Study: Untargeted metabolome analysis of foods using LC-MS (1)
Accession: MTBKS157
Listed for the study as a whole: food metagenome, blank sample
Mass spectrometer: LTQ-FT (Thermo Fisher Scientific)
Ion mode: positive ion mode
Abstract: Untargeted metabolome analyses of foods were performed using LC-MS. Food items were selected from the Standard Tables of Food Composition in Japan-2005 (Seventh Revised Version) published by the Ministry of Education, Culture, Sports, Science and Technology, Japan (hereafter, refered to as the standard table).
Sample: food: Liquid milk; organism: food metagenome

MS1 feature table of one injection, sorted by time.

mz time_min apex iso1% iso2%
674.481 94.29 3.1e3 - -
681.491 94.34 4.2e3 - -
694.498 94.34 3.7e3 - -
612.366 94.34 2.6e3 - -
479.204 94.38 2.8e3 - -
395.302 94.42 2.9e3 - -
617.427 94.46 1.5e4 36 -
648.468 94.46 5.6e3 - -
353.268 94.46 4.9e3 - -
717.445 94.46 4.8e3 - -
677.022 94.46 4.7e3 - -
610.565 94.46 3.9e3 - -
655.382 94.51 5.9e3 - -
595.421 94.51 5.1e3 82 -
849.516 94.51 3.7e3 - -
640.558 94.51 3.6e3 - -
584.361 94.51 3.1e3 - -
964.824 94.57 5.8e3 - -
298.274 94.57 3.3e3 - -
390.267 94.57 2.8e3 - -
767.539 94.62 4.8e3 - -
675.745 94.62 4.0e3 - -
609.531 94.62 3.1e3 - -
892.552 94.62 2.7e3 - -
846.081 94.62 2.6e3 - -
204.086 94.66 6.7e3 - -
847.064 94.66 3.9e3 - -
962.241 94.71 6.2e3 - -
604.441 94.71 5.7e3 - -
481.130 94.71 3.4e3 - -
656.391 94.76 3.4e3 - -
207.159 94.76 2.6e3 - -
590.426 94.84 5.8e4 35 7
215.091 94.84 3.4e3 - -
430.315 94.84 2.7e3 - -
573.400 94.87 1.3e4 33 -
535.838 94.92 2.5e4 - -
494.811 94.92 6.2e3 - -
611.357 94.92 3.7e3 - -
410.238 94.96 3.4e3 - -
573.905 94.96 3.0e3 - -
612.185 94.96 2.8e3 - -
959.663 95.02 4.7e3 - -
563.836 95.02 3.5e3 - -
673.405 95.02 3.3e3 - -
750.201 95.07 6.9e3 - -
519.210 95.13 4.5e3 - -
546.400 95.16 3.7e4 34 10
512.272 95.16 6.3e3 45 -
502.221 95.16 3.3e3 - -
908.544 95.16 2.9e3 - -
613.819 95.21 8.2e3 - -
529.373 95.25 6.6e3 - -
612.644 95.25 6.2e3 - -
564.876 95.25 2.7e3 - -
301.273 95.30 1.1e4 - -
610.562 95.30 4.3e3 - -
849.523 95.30 3.9e3 - -
536.838 95.30 3.7e3 - -
479.204 95.30 3.5e3 - -
454.281 95.35 8.6e3 - -
560.415 95.35 5.1e3 - -
778.547 95.35 4.0e3 - -
805.499 95.35 3.9e3 - -
959.677 95.39 5.0e3 - -
673.217 95.39 3.5e3 - -
560.318 95.42 5.5e3 - -
516.971 95.42 4.6e3 - -
429.208 95.42 4.5e3 - -
460.365 95.42 4.5e3 - -
324.289 95.42 3.8e3 - -
892.538 95.42 3.5e3 - -
410.274 95.42 3.4e3 - -
403.268 95.42 3.2e3 - -
314.269 95.47 7.6e3 - -
562.950 95.47 6.8e3 - -
329.287 95.47 6.7e3 28 -
444.299 95.47 5.8e3 - -
516.388 95.47 4.0e3 - -
285.242 95.52 2.5e4 18 -
615.535 95.52 6.3e3 - -
658.418 95.52 4.9e3 - -
390.265 95.52 3.1e3 - -
423.296 95.52 2.6e3 - -
611.506 95.57 2.2e4 45 18
502.373 95.57 1.7e4 33 -
909.811 95.57 4.7e3 - -
611.192 95.57 3.9e3 - -
643.495 95.57 3.5e3 - -
375.258 95.57 3.3e3 - -
694.498 95.57 3.2e3 - -
385.308 95.57 3.1e3 - -
629.517 95.62 1.2e4 55 -
625.485 95.62 9.1e3 43 -
675.507 95.62 6.7e3 - -
485.347 95.62 3.4e3 - -
368.295 95.62 3.1e3 - -
315.252 95.72 4.5e3 - -
397.192 95.72 4.3e3 - -
353.268 95.72 3.7e3 - -
